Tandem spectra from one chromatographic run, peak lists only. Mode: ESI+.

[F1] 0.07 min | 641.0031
- 540.0046|74
- 562.0110|66
- 582.0193|84
- 602.0239|999
- 602.9025|54
- 603.0318|155
- 641.0126|106

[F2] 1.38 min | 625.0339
- 477.9897|39
- 540.0057|102
- 558.0164|36
- 622.0295|999
- 623.0325|166

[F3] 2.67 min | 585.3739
- 102.0908|271
- 123.1161|63
- 184.1689|46
- 202.1071|414
- 228.1245|66
- 284.1872|82
- 302.1966|88
- 385.2722|57
- 386.2815|34
- 402.2117|78
- 558.0162|79
- 585.3735|999

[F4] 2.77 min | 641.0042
- 455.9798|64
- 517.9977|59
- 540.0088|78
- 542.0098|55
- 562.0147|57
- 582.0176|74
- 602.0203|999
- 603.0260|97

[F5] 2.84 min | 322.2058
- 98.0609|698
- 99.0658|76
- 102.0912|95
- 123.1188|237
- 124.0780|65
- 152.1074|559
- 153.1133|65
- 203.0530|73
- 237.1598|999
- 238.1661|123
- 260.1124|97

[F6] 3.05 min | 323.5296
- 81.0715|98
- 84.0807|45
- 99.0438|53
- 101.0253|45
- 102.0920|86
- 123.1164|327
- 124.1211|44
- 126.0561|39
- 145.0504|854
- 146.0534|52
- 202.1083|999
- 203.1133|74
- 204.1131|45
- 243.1484|65
- 284.1917|42
- 290.9082|40

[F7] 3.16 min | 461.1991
- 102.0901|24
- 110.0714|29
- 129.1020|27
- 202.1084|23
- 459.1853|204
- 461.2000|999

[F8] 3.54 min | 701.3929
- 72.0810|17
- 110.0714|34
- 129.1041|33
- 173.1286|16
- 622.0406|17
- 644.0094|57
- 645.0073|19
- 701.3944|999

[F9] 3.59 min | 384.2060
- 89.0597|170
- 133.0871|104
- 202.1075|209
- 321.1185|91
- 331.2147|148
- 381.1967|159
- 381.7010|204
- 382.2059|150
- 384.2057|999

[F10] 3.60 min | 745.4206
- 86.0965|52
- 120.0806|66
- 129.1040|54
- 171.0769|29
- 199.1096|26
- 217.0846|27
- 219.0794|31
- 247.0806|28
- 622.0264|32
- 705.9856|35
- 745.4185|999

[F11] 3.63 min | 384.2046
- 72.0801|25
- 80.0545|26
- 133.0859|51
- 145.0500|31
- 156.1389|186
- 178.1218|183
- 183.1497|263
- 184.1505|38
- 202.1060|32
- 205.1030|43
- 205.1323|999
- 206.1350|51
- 223.1437|22
- 313.2058|23
- 331.2115|42
- 359.2451|21

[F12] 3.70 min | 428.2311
- 89.0573|51
- 133.0874|46
- 144.0728|48
- 155.0708|35
- 177.1122|52
- 202.1092|36
- 207.0558|41
- 233.0751|38
- 251.0831|39
- 277.0992|56
- 306.1502|32
- 403.2140|52
- 403.7118|49
- 425.2258|103
- 425.7245|148
- 428.2326|999

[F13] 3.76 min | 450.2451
- 133.0874|98
- 155.0737|51
- 177.1125|43
- 202.1089|48
- 221.1380|32
- 251.0822|59
- 262.1292|34
- 271.1266|29
- 359.2472|30
- 370.8860|38
- 447.2337|169
- 447.7409|101
- 448.2378|122
- 450.2444|999

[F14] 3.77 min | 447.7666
- 133.0865|534
- 136.0766|509
- 177.1163|999
- 202.1085|540
- 251.0813|627
- 255.1595|590

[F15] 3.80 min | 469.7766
- 89.0594|999
- 102.0695|279
- 102.0911|691
- 133.0879|919
- 144.0781|507
- 166.0911|469
- 177.1128|543
- 221.1410|283
- 240.1118|292
- 277.0921|260
- 447.2408|315

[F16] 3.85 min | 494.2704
- 86.0991|27
- 133.0866|53
- 136.0805|26
- 166.0900|25
- 177.1145|28
- 202.1084|35
- 385.0516|82
- 491.2610|167
- 491.7641|80
- 492.2668|49
- 494.2707|999

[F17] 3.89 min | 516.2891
- 89.0619|80
- 133.0880|50
- 177.1149|43
- 333.0688|42
- 385.0570|70
- 513.2783|123
- 513.7744|55
- 516.2883|999

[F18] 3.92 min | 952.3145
- 86.0980|323
- 102.0568|131
- 104.0547|280
- 129.1042|504
- 149.0756|314
- 187.1462|354
- 201.1255|269
- 215.1422|287
- 229.1236|151
- 243.1372|146
- 260.1091|999
- 300.1224|143
- 333.0668|578
- 344.1843|151
- 373.1913|401
- 374.1984|127
- 383.1588|125
- 401.1708|170
- 520.2617|164
- 674.8897|139
- 725.9363|234
- 726.4424|177
- 789.9830|190
- 790.4894|218
- 854.0161|206
- 854.5186|176
- 913.3104|128
- 952.3187|192

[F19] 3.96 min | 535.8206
- 110.0722|64
- 133.0871|199
- 177.1101|72
- 533.2572|999
- 534.2642|247

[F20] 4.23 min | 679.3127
- 86.0970|56
- 110.0724|46
- 120.0789|64
- 129.1019|120
- 173.1323|33
- 201.1256|35
- 568.2917|41
- 677.3010|59
- 679.3170|999

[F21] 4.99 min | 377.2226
- 202.1099|33
- 270.2418|35
- 285.1399|32
- 331.2173|36
- 375.2009|112
- 377.2202|999

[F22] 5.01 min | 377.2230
- 84.0819|38
- 145.0466|37
- 270.2440|37
- 331.2159|63
- 375.2058|106
- 377.2201|999

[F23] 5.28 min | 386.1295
- 106.0646|48
- 108.0445|95
- 125.0589|103
- 156.0121|156
- 215.0925|124
- 229.1086|999
- 230.1158|636
- 231.1236|415
- 245.1084|67
- 293.0702|91
- 305.1276|76
- 320.1518|86
- 386.1259|621

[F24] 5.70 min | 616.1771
- 393.9723|9
- 437.1913|11
- 475.9878|10
- 477.9937|8
- 498.1499|14
- 540.0062|20
- 555.1709|24
- 556.1725|9
- 557.1649|288
- 558.0149|11
- 558.1674|113
- 559.1691|21
- 614.1815|75
- 616.1778|999

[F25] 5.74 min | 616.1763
- 498.1535|16
- 540.0061|15
- 543.1477|7
- 555.1677|26
- 556.1744|10
- 557.1643|315
- 558.1666|123
- 559.1682|21
- 614.1818|72
- 616.1772|999

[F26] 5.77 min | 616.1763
- 498.1521|11
- 499.1547|8
- 540.0034|14
- 555.1663|22
- 557.1639|351
- 558.1667|129
- 559.1699|24
- 614.1816|70
- 616.1771|999

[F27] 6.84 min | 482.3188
- 184.0742|22
- 244.0867|36
- 275.1515|29
- 283.2643|999
- 284.2683|179
- 285.2750|52
- 310.3111|23
- 339.2897|35
- 341.3066|345
- 342.3107|83
- 402.3568|22
- 482.3185|50

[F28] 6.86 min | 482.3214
- 85.1011|23
- 95.0851|39
- 109.1009|27
- 244.0856|33
- 267.2712|26
- 275.1528|27
- 283.2638|999
- 284.2675|231
- 285.2747|42
- 310.3110|36
- 339.2907|51
- 341.3063|668
- 342.3098|178
- 402.3616|21

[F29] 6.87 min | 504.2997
- 102.0900|86
- 104.1072|106
- 119.0864|36
- 120.9649|52
- 125.0000|51
- 164.0092|55
- 184.0732|135
- 195.0029|49
- 283.2639|999
- 284.2656|250
- 339.2860|71
- 341.3046|230
- 342.3069|41
- 380.3182|55
- 443.2599|32
- 461.2640|87
- 462.2632|49
- 504.2999|308

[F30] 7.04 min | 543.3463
- 86.0972|46
- 104.1074|383
- 146.9823|160
- 184.0737|27
- 341.3062|176
- 342.3091|26
- 487.2808|999
- 488.2838|151
- 506.3636|40
- 543.3437|36

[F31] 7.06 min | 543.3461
- 86.0975|42
- 104.1075|347
- 146.9827|150
- 184.0738|39
- 341.3052|174
- 342.3069|33
- 443.2529|21
- 487.2806|999
- 488.2836|179
- 506.3614|33
- 543.3427|22

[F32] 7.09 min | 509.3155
- 155.0100|35
- 184.0731|27
- 309.2791|43
- 336.3262|41
- 338.3093|33
- 367.3201|201
- 368.3247|57
- 422.2415|25
- 507.3025|176
- 507.3228|177
- 509.3128|999

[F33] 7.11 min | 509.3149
- 104.1072|31
- 184.0749|57
- 309.2798|77
- 337.3280|20
- 338.3069|33
- 367.3230|178
- 368.3260|42
- 369.3361|23
- 507.3015|148
- 509.3151|999

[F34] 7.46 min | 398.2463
- 184.0721|35
- 256.0056|20
- 321.2056|17
- 337.2063|62
- 339.2241|47
- 396.2374|31
- 398.2467|999

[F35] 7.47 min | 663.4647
- 184.0735|140
- 283.2619|11
- 341.3038|13
- 663.4653|999

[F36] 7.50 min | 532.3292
- 102.0918|102
- 222.0409|24
- 311.2958|999
- 312.2998|256
- 313.3023|38
- 408.3450|73
- 532.3290|376

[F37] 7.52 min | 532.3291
- 102.0906|78
- 142.0820|25
- 184.0742|27
- 222.0418|31
- 311.2960|999
- 312.2988|230
- 408.3439|51
- 532.3311|379

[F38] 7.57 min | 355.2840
- 81.0711|49
- 95.0846|50
- 125.0000|124
- 184.0743|306
- 264.2695|138
- 265.2735|87
- 317.1788|81
- 335.1869|40
- 355.2823|999

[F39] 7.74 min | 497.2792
- 184.0763|145
- 343.1893|51
- 441.2186|144
- 442.2189|54
- 494.5711|75
- 495.5806|41
- 497.2807|999

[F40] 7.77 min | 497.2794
- 104.1090|39
- 158.9641|57
- 162.9481|53
- 180.9572|47
- 184.0756|183
- 216.9777|78
- 243.1454|40
- 258.0418|64
- 264.2676|120
- 322.3477|76
- 323.3547|71
- 362.2614|202
- 362.7686|57
- 371.2669|274
- 371.7660|170
- 380.2719|165
- 380.7734|88
- 441.2151|270
- 442.2258|77
- 494.5681|61
- 495.3385|51
- 497.2798|999

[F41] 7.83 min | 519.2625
- 184.0759|160
- 264.2678|54
- 307.1160|67
- 311.2958|61
- 363.1746|81
- 371.2659|47
- 380.2687|57
- 473.3014|78
- 519.2623|999

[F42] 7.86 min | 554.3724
- 184.0760|99
- 340.3247|36
- 552.4021|27
- 554.3730|999

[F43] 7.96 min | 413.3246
- 337.1960|36
- 413.3255|999

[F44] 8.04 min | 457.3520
- 85.0307|60
- 184.0737|31
- 261.1290|22
- 397.3262|22
- 457.3508|999

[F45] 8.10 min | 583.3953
- 184.0779|23
- 519.2637|49
- 580.8670|23
- 583.3950|999

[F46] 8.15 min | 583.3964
- 184.0732|70
- 558.0190|35
- 583.3944|999

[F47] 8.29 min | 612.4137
- 283.2657|30
- 505.3372|18
- 553.3685|26
- 554.3632|17
- 610.4300|16
- 612.4148|999

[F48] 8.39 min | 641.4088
- 255.2329|224
- 256.2381|35
- 283.2643|783
- 284.2674|145
- 285.2678|27
- 311.2953|266
- 312.2960|60
- 638.3905|24
- 639.3925|209
- 641.4083|999

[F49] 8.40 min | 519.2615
- 184.0727|67
- 307.1150|22
- 371.2675|23
- 371.7760|22
- 516.3329|24
- 516.3995|115
- 517.3965|23
- 519.2620|999

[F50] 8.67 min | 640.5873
- 255.2314|323
- 256.2338|61
- 283.2072|31
- 283.2637|999
- 284.2668|250
- 311.2940|322
- 312.2988|53
- 640.5853|366

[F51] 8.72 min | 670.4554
- 117.0908|11
- 184.0706|8
- 283.2636|55
- 284.2671|26
- 309.2763|21
- 310.2842|9
- 311.2957|33
- 312.2944|25
- 331.2108|11
- 389.2490|13
- 447.2890|22
- 667.3780|11
- 667.4200|24
- 667.6050|18
- 668.6219|35
- 670.4565|999

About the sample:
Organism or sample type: Mus musculus
MS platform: impact
Preparation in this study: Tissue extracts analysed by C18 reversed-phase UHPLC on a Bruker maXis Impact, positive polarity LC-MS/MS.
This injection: material: uterus; method: C18 RP-UHPLC positive maXis Impact
